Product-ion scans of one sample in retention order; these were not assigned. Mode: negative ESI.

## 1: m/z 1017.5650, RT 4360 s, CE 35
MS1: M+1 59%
peaks = {603.270: 956, 685.422: 409, 709.594: 719, 737.327: 609, 821.599: 718, 843.447: 650, 871.526: 510, 887.507: 999, 973.507: 242, 985.400: 651}

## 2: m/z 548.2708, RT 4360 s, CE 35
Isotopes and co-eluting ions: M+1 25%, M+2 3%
peaks = {251.228: 412, 330.978: 514, 360.860: 668, 369.240: 485, 371.459: 768, 443.038: 653, 486.922: 897, 503.499: 999, 507.237: 449, 531.235: 564}

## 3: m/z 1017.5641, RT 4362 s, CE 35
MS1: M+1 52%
peaks = {321.954: 274, 712.224: 773, 779.565: 999, 830.924: 315, 861.903: 261, 875.434: 464, 920.001: 225, 930.130: 336, 972.645: 277, 999.353: 621}

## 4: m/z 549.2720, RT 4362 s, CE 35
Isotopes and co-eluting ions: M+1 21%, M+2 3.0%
peaks = {207.094: 512, 245.990: 247, 322.759: 931, 324.660: 265, 331.291: 423, 487.715: 427, 489.203: 999, 503.145: 958, 505.369: 402, 531.419: 337}

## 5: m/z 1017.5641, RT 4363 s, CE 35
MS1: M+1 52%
peaks = {355.256: 199, 475.487: 148, 630.575: 999, 704.472: 347, 766.610: 530, 768.465: 202, 896.671: 121, 960.699: 369, 974.479: 214, 1000.557: 179}

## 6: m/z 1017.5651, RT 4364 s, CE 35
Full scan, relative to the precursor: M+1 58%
peaks = {434.285: 337, 471.210: 312, 621.688: 723, 643.281: 688, 751.757: 280, 758.395: 425, 785.725: 510, 895.801: 529, 971.133: 999, 973.686: 712}

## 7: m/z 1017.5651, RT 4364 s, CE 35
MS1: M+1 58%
peaks = {309.133: 203, 604.495: 205, 722.199: 485, 786.405: 659, 918.350: 999, 954.398: 172, 982.784: 270}

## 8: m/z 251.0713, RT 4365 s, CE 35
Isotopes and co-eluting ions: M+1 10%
peaks = {192.230: 45, 195.022: 45, 206.239: 999, 207.150: 577, 208.034: 145, 209.010: 138, 222.119: 419, 223.135: 372, 223.874: 89, 233.220: 234}

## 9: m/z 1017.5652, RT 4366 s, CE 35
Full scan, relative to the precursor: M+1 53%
peaks = {518.108: 379, 686.712: 779, 706.568: 526, 865.181: 970, 956.287: 999}

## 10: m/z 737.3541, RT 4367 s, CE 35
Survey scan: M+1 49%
peaks = {222.114: 53, 251.116: 999, 253.237: 57, 270.902: 53, 487.340: 50, 653.317: 77, 655.242: 42, 691.765: 155, 693.221: 159}

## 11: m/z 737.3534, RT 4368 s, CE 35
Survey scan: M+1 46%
peaks = {251.116: 999, 435.227: 55, 557.344: 41, 603.466: 56, 649.208: 53, 707.990: 57, 719.743: 49}

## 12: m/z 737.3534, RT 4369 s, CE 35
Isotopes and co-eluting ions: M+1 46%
peaks = {251.050: 999, 252.210: 698, 402.478: 86, 408.381: 114, 588.269: 93, 652.231: 133, 678.677: 171, 701.997: 149, 703.098: 220, 720.861: 99}

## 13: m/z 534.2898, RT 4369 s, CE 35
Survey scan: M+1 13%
peaks = {249.283: 238, 250.306: 386, 252.254: 120, 254.130: 78, 486.226: 116, 488.136: 999}

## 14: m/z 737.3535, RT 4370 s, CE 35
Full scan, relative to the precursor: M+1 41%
peaks = {251.157: 999, 719.288: 119}

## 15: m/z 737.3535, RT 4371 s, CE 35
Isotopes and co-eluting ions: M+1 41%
peaks = {227.144: 107, 251.186: 999, 252.270: 623, 402.234: 103, 486.283: 328, 576.288: 171, 587.608: 169, 632.741: 94, 693.739: 144, 695.502: 176}

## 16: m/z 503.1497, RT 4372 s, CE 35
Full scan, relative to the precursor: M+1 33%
peaks = {251.059: 999, 387.292: 754, 389.980: 367, 413.798: 593, 418.192: 616, 419.111: 459, 457.385: 400, 459.512: 689, 471.331: 364, 485.428: 357}

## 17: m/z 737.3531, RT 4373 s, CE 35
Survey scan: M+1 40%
peaks = {251.079: 999, 252.061: 210, 486.130: 66, 521.201: 50, 590.452: 50, 670.613: 97, 692.706: 58, 720.638: 53}

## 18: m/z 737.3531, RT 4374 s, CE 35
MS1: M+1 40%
peaks = {251.098: 999, 421.505: 217, 486.120: 265, 488.928: 696, 521.391: 357, 603.188: 248, 665.309: 240, 677.154: 329, 695.302: 305, 721.479: 304}

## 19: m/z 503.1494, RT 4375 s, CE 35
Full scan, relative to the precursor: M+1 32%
peaks = {251.061: 999, 354.821: 44, 411.271: 46, 418.172: 197, 457.209: 82, 458.812: 54, 484.748: 71, 485.481: 44}

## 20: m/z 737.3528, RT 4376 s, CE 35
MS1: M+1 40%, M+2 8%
peaks = {251.157: 325, 252.156: 950, 443.317: 364, 472.145: 679, 544.940: 999, 665.019: 399, 693.426: 809, 695.258: 976, 720.632: 426, 721.741: 723}

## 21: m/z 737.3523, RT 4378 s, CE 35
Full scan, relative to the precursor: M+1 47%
peaks = {251.030: 999, 253.115: 874, 343.817: 844, 487.120: 875, 487.991: 710, 693.099: 973, 712.205: 751, 717.790: 887, 721.091: 559, 721.737: 534}

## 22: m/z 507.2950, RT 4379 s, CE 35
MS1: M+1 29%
peaks = {145.056: 47, 415.327: 422, 433.376: 999}

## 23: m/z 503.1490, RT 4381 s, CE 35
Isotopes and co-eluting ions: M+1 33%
peaks = {252.161: 735, 253.057: 463, 262.044: 210, 431.309: 320, 457.998: 794, 459.157: 625, 461.011: 694, 486.256: 282, 487.315: 999, 489.738: 197}

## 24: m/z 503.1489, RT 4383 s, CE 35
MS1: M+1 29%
peaks = {207.235: 136, 251.148: 486, 252.183: 999, 253.048: 383, 409.250: 93, 443.344: 107, 459.274: 330, 461.245: 142, 473.223: 380, 487.335: 563}

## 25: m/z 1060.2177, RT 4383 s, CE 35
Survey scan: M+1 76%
peaks = {809.240: 999}

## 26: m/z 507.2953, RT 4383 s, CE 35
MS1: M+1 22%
peaks = {145.021: 49, 415.348: 489, 433.363: 999}

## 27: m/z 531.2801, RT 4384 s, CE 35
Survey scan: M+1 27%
peaks = {249.308: 583, 253.143: 130, 485.147: 999, 516.511: 46}

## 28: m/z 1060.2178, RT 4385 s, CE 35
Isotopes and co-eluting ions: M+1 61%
peaks = {809.245: 999}

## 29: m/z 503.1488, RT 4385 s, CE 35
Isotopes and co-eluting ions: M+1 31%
peaks = {253.219: 633, 361.205: 279, 391.271: 528, 431.461: 564, 447.074: 282, 458.438: 309, 459.430: 417, 461.196: 999, 487.482: 618, 490.182: 238}

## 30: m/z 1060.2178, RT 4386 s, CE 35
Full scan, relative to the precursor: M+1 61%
peaks = {809.267: 999, 810.249: 594}

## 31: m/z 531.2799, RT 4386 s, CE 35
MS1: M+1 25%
peaks = {249.178: 721, 253.173: 92, 327.221: 49, 333.196: 40, 485.071: 999, 488.212: 67, 513.392: 48}

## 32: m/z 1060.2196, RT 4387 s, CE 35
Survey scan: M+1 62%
peaks = {809.260: 999}

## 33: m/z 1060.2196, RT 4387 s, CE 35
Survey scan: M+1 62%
peaks = {809.260: 999, 810.255: 750}

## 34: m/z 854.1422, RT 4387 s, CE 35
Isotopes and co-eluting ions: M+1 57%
peaks = {558.219: 400, 559.273: 348, 603.150: 744, 808.620: 62, 809.276: 999}

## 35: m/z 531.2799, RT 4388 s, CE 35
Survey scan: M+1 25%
peaks = {253.165: 393, 254.268: 124, 382.892: 132, 459.397: 109, 469.377: 50, 486.242: 999, 487.256: 60, 488.350: 124, 489.426: 98}

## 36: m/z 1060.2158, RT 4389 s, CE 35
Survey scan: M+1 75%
peaks = {809.252: 999, 810.268: 604}

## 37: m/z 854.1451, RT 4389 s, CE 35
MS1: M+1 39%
peaks = {558.190: 395, 559.246: 348, 603.160: 778, 808.562: 85, 809.288: 999}

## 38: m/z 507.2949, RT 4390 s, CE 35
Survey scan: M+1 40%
peaks = {145.003: 48, 415.349: 416, 433.429: 999}

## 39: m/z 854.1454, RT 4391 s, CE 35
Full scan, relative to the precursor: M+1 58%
peaks = {558.167: 398, 559.313: 308, 603.172: 785, 809.207: 999}

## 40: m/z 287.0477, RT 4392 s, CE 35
peaks = {243.107: 40, 251.179: 999, 269.203: 73}

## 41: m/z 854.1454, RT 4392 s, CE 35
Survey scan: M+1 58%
peaks = {558.201: 469, 559.214: 554, 560.206: 122, 603.113: 923, 604.128: 283, 809.302: 999, 810.251: 590}

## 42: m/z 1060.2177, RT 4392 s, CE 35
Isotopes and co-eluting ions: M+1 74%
peaks = {809.395: 413, 810.313: 999, 811.256: 500}

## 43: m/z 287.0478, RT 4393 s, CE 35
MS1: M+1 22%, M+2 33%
peaks = {251.163: 999, 269.176: 99}

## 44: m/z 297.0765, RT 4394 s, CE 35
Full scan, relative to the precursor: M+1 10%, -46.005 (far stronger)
peaks = {213.124: 134, 235.123: 99, 239.052: 123, 241.067: 111, 251.078: 928, 253.153: 683, 278.340: 81, 279.221: 999, 281.087: 140, 287.331: 118}

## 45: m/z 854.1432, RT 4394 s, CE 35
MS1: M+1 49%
peaks = {558.186: 430, 559.171: 493, 560.227: 153, 603.120: 902, 604.129: 273, 809.267: 999, 810.198: 566}

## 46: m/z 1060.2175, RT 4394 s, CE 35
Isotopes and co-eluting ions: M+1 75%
peaks = {809.224: 321, 810.256: 999, 811.229: 395}

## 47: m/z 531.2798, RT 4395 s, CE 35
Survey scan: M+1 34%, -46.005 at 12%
peaks = {249.257: 262, 250.211: 675, 253.152: 223, 288.963: 69, 445.428: 205, 485.519: 281, 486.333: 999, 488.299: 260, 514.002: 122, 515.248: 148}

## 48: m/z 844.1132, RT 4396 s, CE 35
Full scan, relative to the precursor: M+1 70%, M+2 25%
peaks = {593.147: 999}

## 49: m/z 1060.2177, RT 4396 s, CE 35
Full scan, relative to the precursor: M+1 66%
peaks = {809.458: 293, 810.306: 933, 811.327: 999}

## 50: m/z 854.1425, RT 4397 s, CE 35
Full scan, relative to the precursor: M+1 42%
peaks = {558.233: 535, 559.231: 466, 560.246: 149, 603.121: 948, 604.079: 276, 809.281: 999, 810.240: 637}

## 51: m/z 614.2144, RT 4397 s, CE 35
peaks = {274.948: 260, 425.304: 257, 451.309: 275, 551.414: 326, 567.302: 302, 567.968: 417, 569.965: 999, 581.231: 487, 593.581: 353, 595.498: 406}

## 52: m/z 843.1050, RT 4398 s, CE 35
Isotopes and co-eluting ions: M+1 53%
peaks = {593.112: 999}

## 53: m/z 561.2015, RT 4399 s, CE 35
peaks = {252.216: 210, 329.389: 999, 461.289: 150, 493.087: 163, 515.144: 149, 517.234: 134, 523.293: 121, 525.142: 127, 543.064: 171, 559.442: 142}

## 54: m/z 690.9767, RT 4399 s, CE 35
peaks = {336.294: 337, 455.376: 713, 473.665: 395, 606.295: 507, 614.883: 394, 644.466: 313, 646.831: 471, 659.421: 999, 669.448: 554, 673.406: 504}

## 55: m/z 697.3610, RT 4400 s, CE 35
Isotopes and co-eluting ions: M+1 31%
peaks = {465.196: 59, 524.339: 42, 651.281: 999, 653.339: 41, 665.387: 74, 679.058: 49, 687.568: 56}

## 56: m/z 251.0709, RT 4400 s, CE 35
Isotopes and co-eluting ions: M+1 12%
peaks = {104.928: 104, 149.104: 107, 179.184: 291, 181.125: 165, 194.087: 100, 207.149: 863, 208.072: 695, 209.018: 261, 222.190: 999, 223.118: 822}

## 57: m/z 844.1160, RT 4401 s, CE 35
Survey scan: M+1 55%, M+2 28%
peaks = {593.139: 999}

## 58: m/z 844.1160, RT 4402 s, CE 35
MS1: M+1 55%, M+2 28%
peaks = {593.136: 999, 594.257: 381}

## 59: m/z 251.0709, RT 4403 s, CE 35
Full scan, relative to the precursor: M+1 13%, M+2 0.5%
peaks = {104.946: 114, 179.007: 188, 194.041: 87, 194.963: 113, 205.996: 223, 207.039: 751, 208.050: 647, 208.978: 221, 222.055: 525, 223.111: 999}

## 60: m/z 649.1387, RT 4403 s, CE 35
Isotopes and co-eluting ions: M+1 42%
peaks = {413.458: 77, 414.393: 111, 545.890: 47, 557.066: 43, 559.255: 654, 565.647: 43, 602.899: 95, 604.008: 47, 605.365: 999, 631.364: 125}

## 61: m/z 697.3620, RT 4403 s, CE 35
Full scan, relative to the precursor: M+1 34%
peaks = {397.234: 81, 409.346: 52, 439.171: 46, 539.406: 43, 630.344: 60, 640.575: 60, 651.324: 999, 679.315: 134}

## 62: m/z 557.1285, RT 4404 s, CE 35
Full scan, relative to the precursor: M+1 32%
peaks = {205.227: 42, 325.132: 45, 513.192: 999, 539.161: 131}

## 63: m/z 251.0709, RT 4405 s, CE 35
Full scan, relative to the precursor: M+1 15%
peaks = {177.994: 61, 178.954: 85, 207.055: 885, 208.107: 999, 209.175: 117, 222.008: 285, 223.057: 932, 224.066: 225, 234.107: 74}

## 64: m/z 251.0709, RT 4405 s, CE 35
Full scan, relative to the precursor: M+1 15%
peaks = {157.201: 57, 181.047: 76, 206.957: 126, 208.193: 999, 209.094: 328, 210.232: 137, 223.222: 722, 224.100: 813}

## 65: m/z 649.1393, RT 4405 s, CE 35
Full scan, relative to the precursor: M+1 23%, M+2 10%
peaks = {414.240: 165, 559.165: 383, 605.317: 999, 630.480: 48, 631.529: 82}

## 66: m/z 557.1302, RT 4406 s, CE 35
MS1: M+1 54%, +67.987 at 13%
peaks = {471.116: 67, 512.525: 93, 513.207: 999, 539.190: 100}

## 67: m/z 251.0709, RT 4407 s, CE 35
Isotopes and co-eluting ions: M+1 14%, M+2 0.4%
peaks = {178.018: 94, 180.011: 83, 193.027: 82, 206.973: 551, 208.077: 999, 209.118: 500, 210.112: 103, 222.159: 79, 223.101: 422, 224.150: 911}

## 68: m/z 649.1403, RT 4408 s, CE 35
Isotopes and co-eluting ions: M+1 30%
peaks = {401.196: 79, 403.254: 77, 479.441: 50, 559.191: 169, 587.006: 49, 602.540: 44, 604.611: 146, 605.279: 999, 607.497: 54, 631.643: 118}

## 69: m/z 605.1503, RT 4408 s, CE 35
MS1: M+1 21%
peaks = {269.088: 999, 311.195: 69, 443.127: 58, 455.255: 45, 473.277: 228, 545.236: 488, 563.296: 848}

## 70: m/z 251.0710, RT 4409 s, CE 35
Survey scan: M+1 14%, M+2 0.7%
peaks = {180.136: 115, 193.841: 325, 207.242: 752, 208.143: 910, 209.166: 635, 221.894: 848, 223.113: 999, 224.040: 490, 237.919: 167, 248.983: 149}

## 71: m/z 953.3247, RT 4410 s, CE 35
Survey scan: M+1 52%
peaks = {401.344: 157, 549.302: 140, 581.512: 141, 597.215: 185, 756.287: 201, 757.230: 874, 759.170: 203, 777.372: 999, 905.397: 143, 935.355: 470}

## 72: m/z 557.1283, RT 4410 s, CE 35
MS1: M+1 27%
peaks = {349.145: 40, 471.148: 78, 513.275: 999, 519.071: 44, 539.078: 62}

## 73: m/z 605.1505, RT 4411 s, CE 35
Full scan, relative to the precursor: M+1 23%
peaks = {269.058: 999, 311.196: 53, 443.195: 61, 473.288: 283, 545.321: 518, 563.342: 784, 586.745: 43}

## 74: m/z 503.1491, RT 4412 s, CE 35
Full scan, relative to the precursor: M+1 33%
peaks = {251.106: 999, 339.157: 124, 367.243: 98, 412.316: 82, 419.313: 105, 429.251: 176, 441.234: 77, 457.215: 286, 459.319: 393, 485.115: 144}

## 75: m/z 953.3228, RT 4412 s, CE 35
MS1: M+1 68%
peaks = {338.968: 106, 401.162: 214, 581.298: 147, 597.247: 505, 756.756: 267, 757.424: 999, 759.336: 203, 777.306: 898, 905.335: 127, 935.229: 122}

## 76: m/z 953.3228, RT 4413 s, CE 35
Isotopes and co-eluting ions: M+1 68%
peaks = {582.479: 152, 598.283: 192, 701.614: 149, 755.579: 179, 756.675: 419, 757.462: 424, 758.353: 849, 760.472: 225, 778.103: 999, 936.384: 359}

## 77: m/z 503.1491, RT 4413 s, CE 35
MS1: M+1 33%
peaks = {251.200: 247, 252.013: 539, 319.789: 244, 339.245: 490, 412.391: 278, 443.158: 280, 457.732: 595, 458.374: 833, 468.325: 999, 486.158: 429}

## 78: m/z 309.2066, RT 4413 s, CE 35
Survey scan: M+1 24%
peaks = {171.062: 162, 185.124: 75, 195.229: 57, 201.118: 72, 209.164: 175, 221.187: 60, 239.249: 149, 273.126: 69, 291.216: 999}

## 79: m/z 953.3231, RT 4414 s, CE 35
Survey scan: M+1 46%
peaks = {401.148: 103, 579.446: 155, 597.356: 287, 755.370: 103, 756.222: 143, 757.362: 999, 759.291: 190, 777.302: 548, 905.236: 95, 935.613: 92}

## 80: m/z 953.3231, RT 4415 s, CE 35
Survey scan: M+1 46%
peaks = {401.307: 217, 597.382: 234, 756.319: 264, 757.258: 538, 758.286: 999, 759.500: 191, 777.239: 545, 778.246: 546, 905.228: 238, 935.498: 461}

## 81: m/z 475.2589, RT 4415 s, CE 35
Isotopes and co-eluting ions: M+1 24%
peaks = {277.244: 999}

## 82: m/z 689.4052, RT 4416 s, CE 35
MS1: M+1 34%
peaks = {483.224: 283, 524.201: 282, 604.979: 559, 613.856: 379, 626.960: 403, 643.153: 497, 645.079: 999, 659.783: 672, 668.597: 566, 671.410: 634}

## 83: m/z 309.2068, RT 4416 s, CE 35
peaks = {171.098: 104, 185.111: 104, 195.090: 96, 201.066: 109, 209.065: 247, 221.123: 41, 239.253: 181, 273.197: 51, 291.269: 999}

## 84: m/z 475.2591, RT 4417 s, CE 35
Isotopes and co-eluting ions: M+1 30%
peaks = {277.248: 999}

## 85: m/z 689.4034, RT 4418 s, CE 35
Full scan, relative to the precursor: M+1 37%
peaks = {538.506: 449, 557.233: 999, 581.399: 535, 601.647: 718, 630.014: 533, 635.126: 499, 642.557: 920, 643.427: 685, 645.174: 635, 671.381: 388}

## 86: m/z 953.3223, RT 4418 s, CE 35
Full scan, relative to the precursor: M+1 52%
peaks = {597.226: 185, 598.250: 323, 756.250: 200, 757.272: 999, 758.243: 760, 759.463: 196, 777.306: 573, 778.292: 863, 906.230: 338, 936.286: 199}

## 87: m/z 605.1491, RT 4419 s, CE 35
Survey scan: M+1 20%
peaks = {269.153: 999, 311.010: 46, 443.289: 88, 455.281: 56, 473.289: 332, 545.222: 359, 563.307: 745}

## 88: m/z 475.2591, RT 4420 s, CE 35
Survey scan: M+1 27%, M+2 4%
peaks = {277.267: 999}

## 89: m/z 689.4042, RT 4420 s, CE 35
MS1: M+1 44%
peaks = {329.408: 270, 349.171: 273, 523.749: 288, 533.170: 290, 605.184: 287, 613.523: 365, 625.518: 627, 642.948: 999, 644.999: 699, 659.373: 357}

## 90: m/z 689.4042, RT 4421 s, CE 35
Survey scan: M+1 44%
peaks = {539.969: 355, 598.489: 419, 605.952: 377, 615.378: 338, 624.079: 825, 644.227: 999, 646.035: 463, 658.334: 560, 672.415: 412, 677.033: 404}

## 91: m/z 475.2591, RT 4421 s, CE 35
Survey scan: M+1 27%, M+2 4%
peaks = {277.269: 999, 278.246: 235}

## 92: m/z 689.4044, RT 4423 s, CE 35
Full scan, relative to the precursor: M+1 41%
peaks = {540.626: 372, 558.621: 511, 564.143: 314, 580.802: 269, 600.378: 449, 623.118: 290, 644.322: 999, 646.669: 380, 647.568: 312, 649.460: 770}

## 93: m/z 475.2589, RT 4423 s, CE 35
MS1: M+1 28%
peaks = {277.278: 999, 278.329: 242}

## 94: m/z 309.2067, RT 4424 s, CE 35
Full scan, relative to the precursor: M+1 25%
peaks = {185.183: 113, 209.113: 198, 239.132: 132, 273.270: 40, 291.320: 999}

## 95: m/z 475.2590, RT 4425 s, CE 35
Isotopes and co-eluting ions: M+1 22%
peaks = {277.229: 999, 278.326: 283}

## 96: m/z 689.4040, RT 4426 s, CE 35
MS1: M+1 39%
peaks = {544.322: 261, 581.000: 275, 597.475: 378, 598.495: 630, 606.170: 241, 644.328: 999, 646.509: 333, 654.308: 237, 657.628: 215, 672.224: 412}

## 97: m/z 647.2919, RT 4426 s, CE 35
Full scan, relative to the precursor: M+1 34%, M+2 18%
peaks = {213.118: 114, 257.138: 208, 275.185: 999, 309.181: 259, 371.410: 447, 563.124: 220, 571.268: 77, 585.302: 105, 615.400: 98, 629.523: 91}

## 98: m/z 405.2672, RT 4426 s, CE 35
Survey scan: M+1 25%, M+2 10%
peaks = {341.385: 228, 359.283: 999, 387.415: 76}

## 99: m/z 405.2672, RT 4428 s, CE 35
peaks = {341.347: 217, 359.213: 999, 387.258: 158}

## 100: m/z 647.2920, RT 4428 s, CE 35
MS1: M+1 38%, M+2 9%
peaks = {257.090: 250, 275.095: 999, 307.271: 95, 309.219: 262, 371.213: 383, 563.242: 124, 601.067: 167, 605.316: 144, 615.225: 201, 629.117: 258}

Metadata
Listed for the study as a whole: Petroselinum crispum, blank sample
MS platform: LTQ-FT (Thermo Fisher Scientific)
Sample: treatment: cultivation shelf grown, 15N labeled; tissue: shoot; organism: Petroselinum crispum
Project: LC-MS analysis of parsley
